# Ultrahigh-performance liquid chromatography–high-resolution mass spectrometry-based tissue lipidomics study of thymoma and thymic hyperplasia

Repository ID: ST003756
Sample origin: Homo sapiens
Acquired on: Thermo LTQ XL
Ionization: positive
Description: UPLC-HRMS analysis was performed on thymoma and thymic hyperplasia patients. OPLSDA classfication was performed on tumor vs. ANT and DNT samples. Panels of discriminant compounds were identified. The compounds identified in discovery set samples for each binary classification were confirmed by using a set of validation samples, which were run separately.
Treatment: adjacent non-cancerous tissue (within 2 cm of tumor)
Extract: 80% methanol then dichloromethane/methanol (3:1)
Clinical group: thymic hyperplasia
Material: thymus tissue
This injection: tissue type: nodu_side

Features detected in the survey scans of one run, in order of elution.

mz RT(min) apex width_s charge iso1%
117.138 5.75 2.0e4 11 - -
466.533 5.78 1.7e4 12 - -
783.620 5.80 2.3e4 14 - -
756.529 5.80 1.5e4 22 - -
841.574 5.80 1.3e4 26 - -
369.350 5.81 4.6e4 6 1 24
721.584 5.83 7.4e4 9 1 35
810.597 5.83 2.4e4 13 - -
195.645 5.83 2.2e4 12 2 17
273.493 5.83 1.3e4 19 - -
782.774 5.83 1.1e4 8 1 46
100.288 5.84 1.2e5 10 - -
100.399 5.84 5.4e4 9 - -
883.601 5.84 3.9e4 10 1 39
804.548 5.84 3.1e4 13 1 53
930.603 5.84 2.8e4 15 1 52
898.534 5.84 1.6e4 10 1 52
198.718 5.84 1.2e4 4 - -
783.655 5.84 1.2e4 11 - -
782.598 5.86 8.3e4 11 1 51
784.540 5.86 1.2e4 8 - -
783.545 5.87 3.7e4 8 1 59
840.571 5.87 3.2e4 22 - -
814.535 5.87 2.3e4 11 1 53
882.597 5.89 7.7e4 10 - -
816.572 5.89 3.7e4 24 - -
824.576 5.89 2.7e4 11 1 39
703.573 5.89 2.6e4 16 - -
715.573 5.89 2.6e4 12 - -
782.465 5.89 2.3e4 6 1 51
782.433 5.89 1.8e4 14 1 46
782.715 5.89 1.2e4 11 1 60
816.588 5.91 1.9e4 10 - -
826.593 5.92 3.5e4 9 1 39
196.832 5.92 1.7e4 9 - -
714.505 5.94 3.1e4 15 1 40
540.511 5.94 2.0e4 6 1 27
817.574 5.94 1.8e4 21 - -
784.509 5.95 4.0e4 13 1 44
790.535 5.97 6.2e4 10 1 48
810.525 6.02 5.9e4 16 1 43
782.545 6.02 2.7e4 6 - -
566.548 6.02 2.7e4 12 1 43
540.551 6.02 2.4e4 11 1 36
141.138 6.02 1.8e4 13 - -
652.447 6.02 1.4e4 12 1 59
196.833 6.02 1.2e4 3 - -
928.589 6.03 1.3e5 11 1 41
738.505 6.03 6.3e4 11 1 45
429.404 6.03 4.9e4 15 1 20
740.556 6.03 2.3e4 9 1 33
836.540 6.03 1.4e4 23 - -
540.556 6.03 1.3e4 11 - -
814.555 6.05 1.6e4 14 1 52
788.540 6.06 4.8e4 11 1 46
718.536 6.06 3.9e4 21 1 34
660.638 6.06 1.1e4 38 - -
111.091 6.08 5.5e4 27 - -
104.106 6.08 1.4e4 15 - -
631.494 6.13 3.4e4 9 1 38
822.597 6.13 1.6e4 12 1 56
283.299 6.15 1.1e5 9 1 11
241.252 6.15 7.6e4 9 1 10
586.436 6.15 1.6e4 8 1 33
790.572 6.16 3.0e4 10 1 39
772.526 6.16 2.1e4 10 1 50
756.581 6.16 1.9e4 11 1 29
756.521 6.16 1.6e4 10 1 53
756.592 6.16 1.1e4 10 1 48
814.534 6.18 1.4e4 12 - -
545.458 6.18 1.2e4 11 1 26
760.511 6.19 5.7e4 12 1 43
766.572 6.19 3.2e4 15 1 53
196.834 6.19 1.4e4 7 - -
572.487 6.21 5.9e4 10 1 29
266.284 6.21 5.0e4 11 1 14
808.533 6.21 2.0e4 15 - -
808.644 6.21 1.7e4 11 - -
1194.814 6.23 8.1e4 8 1 68
544.455 6.23 5.0e4 10 - -
842.587 6.23 2.6e4 11 1 45
309.315 6.23 1.8e4 11 1 27
809.612 6.23 1.6e4 15 - -
202.148 6.23 1.1e4 12 - -
922.534 6.24 1.2e4 12 - -
806.532 6.26 4.7e4 10 1 79
807.535 6.26 2.4e4 14 - -
806.655 6.26 1.6e4 12 1 68
806.667 6.26 1.4e4 9 1 51
808.622 6.27 4.0e4 14 1 47
828.547 6.27 1.9e4 10 1 40
808.656 6.27 1.8e4 12 1 57
807.623 6.27 1.6e4 12 - -
807.644 6.27 1.5e4 10 - -
809.541 6.27 1.4e4 10 - -
820.580 6.29 2.6e4 12 1 54
686.555 6.29 1.9e4 10 1 33
196.826 6.29 1.9e4 4 - -
201.645 6.29 1.5e4 12 - -
718.580 6.30 1.3e4 11 - -
196.831 6.32 1.6e4 12 - -
806.470 6.32 1.2e4 12 - -
806.537 6.33 4.8e4 7 - -
806.609 6.33 4.3e4 7 - -
832.629 6.33 1.2e4 11 - -
764.541 6.35 5.3e4 10 - -
746.510 6.35 1.2e4 10 1 47
102.091 6.37 3.4e4 211 - -
786.527 6.37 2.9e4 16 1 49
691.573 6.37 1.4e4 10 1 51
576.549 6.38 1.1e5 9 1 30
1024.674 6.38 5.9e4 10 1 46
1135.707 6.38 1.6e4 9 1 62
1041.701 6.38 1.5e4 8 1 42
884.612 6.45 3.3e4 13 1 57
555.544 6.46 4.8e4 5 1 29
750.561 6.48 1.5e4 10 - -
602.563 6.50 1.4e4 10 1 32
773.536 6.53 4.9e4 14 1 41
725.553 6.53 4.8e4 16 - -
703.700 6.53 2.1e4 5 - -
904.587 6.54 4.0e4 13 1 40
703.521 6.58 7.9e4 16 1 69
704.544 6.58 7.8e4 10 1 29
766.571 6.58 4.1e4 12 1 47
704.637 6.58 4.0e4 15 - -
703.665 6.58 3.9e4 7 - -
704.522 6.58 3.5e4 15 1 31
715.549 6.58 3.5e4 12 2 88
704.625 6.58 3.0e4 15 1 41
196.833 6.58 2.2e4 7 - -
708.554 6.58 2.0e4 9 - -
703.798 6.58 2.0e4 11 - -
703.767 6.58 1.9e4 16 2 58
1067.351 6.58 1.8e4 6 - -
1066.829 6.58 1.7e4 11 2 119
704.175 6.58 1.2e4 11 2 128
703.531 6.59 1.1e5 9 1 48
703.450 6.59 3.5e4 13 1 48
703.784 6.59 1.9e4 12 2 63
705.750 6.59 1.7e4 11 1 38
704.048 6.59 1.6e4 7 3 115
703.897 6.59 1.4e4 12 3 64
890.571 6.59 1.3e4 14 1 58
703.962 6.59 1.3e4 13 1 47
703.191 6.59 1.1e4 8 - -
704.597 6.61 1.3e5 15 1 23
685.565 6.61 2.2e4 16 - -
703.890 6.61 1.4e4 12 3 64
703.271 6.61 1.4e4 9 2 139
703.217 6.61 1.4e4 7 1 65
703.319 6.61 1.3e4 15 1 69
703.290 6.61 1.2e4 11 2 135
156.241 6.62 6.0e4 6 - -
156.352 6.62 4.1e4 6 - -
176.021 6.62 2.6e4 12 - -
703.924 6.62 1.5e4 13 3 73
703.839 6.62 1.4e4 12 2 87
703.311 6.62 1.3e4 14 2 137
704.006 6.62 1.3e4 9 3 94
703.939 6.62 1.2e4 14 3 64
704.154 6.62 1.2e4 11 3 180
704.219 6.62 1.2e4 12 2 99
1066.850 6.62 1.1e4 8 - -
175.896 6.64 4.2e4 17 - -
726.555 6.64 2.1e4 14 - -
703.340 6.64 1.9e4 8 2 110
704.440 6.64 1.5e4 14 3 77
703.969 6.64 1.4e4 13 3 88
703.326 6.64 1.4e4 13 2 129
703.509 6.65 8.0e4 15 1 40
703.649 6.65 7.1e4 9 1 44
703.706 6.65 4.1e4 6 1 33
703.452 6.65 3.4e4 11 1 50
703.770 6.65 1.9e4 6 - -
716.552 6.65 1.9e4 13 - -
176.146 6.65 1.7e4 18 - -
703.304 6.65 1.6e4 11 2 128
703.869 6.65 1.6e4 14 2 76
703.997 6.65 1.3e4 12 - -
703.276 6.65 1.3e4 6 1 62
703.626 6.67 7.4e4 15 - -
703.494 6.67 5.1e4 11 1 44
703.417 6.67 3.3e4 10 2 43
703.728 6.67 2.9e4 14 1 24
703.402 6.67 2.8e4 12 2 50
776.578 6.67 2.4e4 7 1 47
607.611 6.67 2.1e4 10 - -
703.283 6.67 1.6e4 6 - -
703.248 6.67 1.5e4 13 - -
703.862 6.67 1.5e4 16 3 67
703.334 6.67 1.4e4 16 2 122
703.298 6.67 1.3e4 14 - -
703.825 6.67 1.3e4 9 3 121
703.677 6.68 5.1e4 14 - -
703.702 6.68 3.9e4 15 1 31
703.686 6.68 3.5e4 15 - -
703.461 6.68 3.4e4 14 1 50
198.713 6.68 1.7e4 13 - -
704.705 6.68 1.5e4 14 2 46
704.671 6.70 2.6e4 9 - -
703.854 6.70 1.6e4 14 - -
703.233 6.70 1.2e4 12 - -
429.118 6.70 1.2e4 5 - -
703.430 6.71 2.5e4 5 - -
748.526 6.73 4.0e4 12 1 56
185.376 6.73 2.4e4 9 - -
755.051 6.73 2.1e4 11 2 87
704.626 6.73 1.9e4 7 - -
768.590 6.74 1.9e4 23 1 59
185.512 6.74 1.2e4 8 - -
185.492 6.74 1.1e4 8 - -
782.494 6.76 9.6e4 14 1 48
196.834 6.76 3.7e4 14 - -
198.714 6.76 2.5e4 7 - -
782.074 6.76 1.5e4 5 - -
784.859 6.76 1.2e4 10 - -
784.477 6.76 1.2e4 17 - -
782.634 6.77 1.3e5 13 1 56
782.515 6.77 1.2e5 15 1 47
782.469 6.77 8.7e4 12 - -
782.449 6.77 5.7e4 8 1 47
782.323 6.77 2.8e4 12 2 85
782.259 6.77 2.2e4 14 - -
783.735 6.77 2.0e4 15 - -
783.764 6.77 1.8e4 11 - -
783.348 6.77 1.6e4 4 3 217
783.929 6.77 1.3e4 11 - -
783.942 6.77 1.2e4 4 - -
173.795 6.79 9.7e4 6 - -
783.669 6.79 4.0e4 12 1 52
818.601 6.79 3.7e4 14 1 72
783.462 6.79 3.5e4 11 1 43
782.825 6.79 3.1e4 8 1 54
782.306 6.79 2.9e4 12 2 91
782.158 6.79 1.6e4 12 - -
781.573 6.79 1.5e4 12 2 78
782.173 6.79 1.4e4 14 1 79
173.907 6.80 7.1e4 6 - -
782.370 6.80 3.3e4 14 3 156
782.339 6.80 3.3e4 10 2 71
782.799 6.80 2.7e4 14 1 63
782.298 6.80 2.4e4 15 2 118
783.773 6.80 2.3e4 12 1 49
782.246 6.80 2.1e4 12 - -
782.935 6.80 1.9e4 13 2 109
783.865 6.80 1.8e4 9 1 55
782.210 6.80 1.7e4 11 - -
174.018 6.80 1.6e4 6 - -
782.199 6.80 1.6e4 12 - -
617.938 6.80 1.5e4 10 - -
782.039 6.80 1.4e4 5 - -
817.551 6.80 1.3e4 6 - -
195.645 6.82 6.7e4 17 - -
783.628 6.82 6.3e4 14 1 24
783.653 6.82 5.0e4 12 1 40
782.360 6.82 4.8e4 5 3 148
196.839 6.82 4.8e4 4 - -
804.548 6.82 3.6e4 17 1 45
195.770 6.82 3.4e4 12 - -
198.718 6.82 3.3e4 16 - -
790.551 6.82 3.2e4 6 - -
195.895 6.82 3.1e4 17 - -
782.872 6.82 2.3e4 17 2 68
812.540 6.82 2.0e4 24 1 64
782.949 6.82 1.8e4 5 3 85
782.144 6.82 1.8e4 11 - -
785.013 6.82 1.5e4 9 - -
785.282 6.82 1.5e4 6 - -
820.521 6.82 1.4e4 13 - -
783.202 6.82 1.4e4 11 - -
793.561 6.82 1.3e4 7 2 112
844.610 6.82 1.3e4 4 - -
782.001 6.82 1.2e4 10 - -
785.072 6.82 1.2e4 11 - -
783.067 6.82 1.1e4 8 3 202
782.650 6.83 1.0e5 12 1 38
782.474 6.83 8.5e4 6 1 44
782.676 6.83 7.7e4 12 1 49
783.475 6.83 4.3e4 10 1 42
783.711 6.83 2.7e4 12 - -
782.863 6.83 2.4e4 14 2 65
781.982 6.83 1.3e4 9 - -
783.303 6.83 1.3e4 10 2 101
241.384 6.83 1.2e4 9 - -
782.012 6.83 1.1e4 8 - -
782.502 6.85 1.2e5 15 1 49
785.597 6.85 3.6e4 14 - -
783.704 6.85 2.6e4 11 - -
783.466 6.85 2.5e4 6 - -
782.231 6.85 2.1e4 12 1 52
782.220 6.85 2.0e4 13 - -
782.922 6.85 1.8e4 11 3 77
782.099 6.85 1.8e4 9 - -
782.990 6.85 1.6e4 9 - -
783.916 6.85 1.3e4 7 - -
783.213 6.85 1.3e4 10 - -
782.641 6.86 1.0e5 17 1 48
782.658 6.86 7.4e4 9 1 52
782.727 6.86 6.1e4 8 1 54
782.415 6.86 5.1e4 9 3 92
196.834 6.86 4.6e4 9 - -
198.716 6.86 2.2e4 13 - -
716.566 6.86 2.2e4 12 - -
783.428 6.86 2.0e4 13 - -
782.912 6.86 1.8e4 14 3 77
782.130 6.86 1.6e4 10 1 68
782.163 6.86 1.5e4 7 - -
784.795 6.86 1.4e4 10 - -
784.014 6.86 1.1e4 7 - -
782.439 6.87 4.8e4 15 1 42
732.514 6.87 2.9e4 10 - -
898.534 6.87 2.3e4 15 - -
808.408 6.87 1.8e4 11 - -
782.942 6.87 1.5e4 10 - -
809.488 6.87 1.5e4 11 - -
783.885 6.87 1.4e4 12 - -
176.685 6.87 1.4e4 12 - -
808.509 6.89 5.6e4 12 - -
782.659 6.89 5.3e4 6 - -
782.844 6.89 2.5e4 15 - -
808.443 6.89 2.4e4 11 - -
198.857 6.89 2.3e4 12 - -
792.571 6.89 1.8e4 15 - -
722.511 6.89 1.7e4 15 - -
965.538 6.89 1.6e4 18 - -
198.985 6.89 1.2e4 12 - -
808.526 6.90 5.7e4 11 - -
782.714 6.90 4.1e4 15 - -
808.695 6.90 3.5e4 8 1 48
808.679 6.90 3.4e4 11 1 50
782.742 6.90 2.1e4 6 - -
808.434 6.90 2.1e4 7 - -
809.680 6.90 1.5e4 9 - -
808.304 6.90 1.5e4 9 - -
176.797 6.90 1.4e4 10 - -
196.836 6.92 4.6e4 11 - -
884.613 6.92 4.4e4 13 1 51
202.148 6.92 3.8e4 13 - -
782.880 6.92 2.2e4 7 - -
202.399 6.92 2.1e4 12 - -
732.493 6.92 1.5e4 16 - -
808.251 6.92 1.4e4 5 2 92
808.265 6.92 1.4e4 6 2 129
198.979 6.92 1.2e4 10 - -
810.567 6.93 4.7e4 6 - -
733.536 6.93 3.4e4 10 - -
758.549 6.93 3.0e4 4 - -
742.574 6.93 1.7e4 12 - -
808.341 6.93 1.3e4 10 2 85
736.564 6.93 1.2e4 12 - -
732.576 6.95 6.1e4 7 - -
809.533 6.95 2.9e4 11 1 36
808.291 6.95 1.7e4 7 2 93
831.567 6.95 1.5e4 7 - -
734.579 6.95 1.3e4 4 - -
832.581 6.96 3.2e4 12 1 59
754.573 6.96 1.9e4 8 1 58
808.774 6.96 1.6e4 9 - -
808.633 6.98 6.1e4 7 1 49
808.669 6.98 4.2e4 9 - -
809.545 6.98 4.1e4 11 - -
808.483 6.98 3.6e4 12 - -
811.610 6.98 3.2e4 7 - -
791.574 6.98 2.6e4 10 - -
808.366 6.98 1.9e4 9 2 89
661.525 6.98 1.7e4 7 - -
808.803 6.98 1.6e4 8 - -
183.141 6.98 1.3e4 12 - -
928.587 6.99 5.1e4 8 1 64
904.587 6.99 5.1e4 10 1 35
830.563 6.99 2.7e4 13 - -
888.593 6.99 2.1e4 11 1 64
808.387 6.99 1.6e4 10 3 130
822.597 6.99 1.5e4 19 - -
198.725 6.99 1.4e4 16 - -
115.122 6.99 1.3e4 17 - -
102.127 7.01 9.5e4 12 - -
732.584 7.01 5.2e4 15 1 43
732.529 7.01 4.8e4 12 - -
790.571 7.02 5.1e4 10 - -
780.586 7.04 1.4e4 9 - -
930.605 7.04 1.3e4 10 - -
195.747 7.04 1.2e4 6 - -
783.516 7.04 1.1e4 4 - -
816.549 7.05 4.3e4 8 1 43
198.718 7.07 3.0e4 23 - -
834.629 7.07 2.9e4 13 1 44
759.255 7.07 1.3e4 5 - -
758.489 7.08 7.0e4 18 - -
283.741 7.08 3.9e4 48 - -
758.283 7.08 3.1e4 12 2 114
758.318 7.08 2.9e4 15 2 90
759.409 7.08 2.9e4 10 - -
758.938 7.08 2.2e4 12 - -
758.266 7.08 2.1e4 18 1 58
759.185 7.08 1.9e4 13 - -
759.801 7.08 1.9e4 4 - -
196.757 7.08 1.2e4 41 - -
758.471 7.10 8.9e4 12 1 68
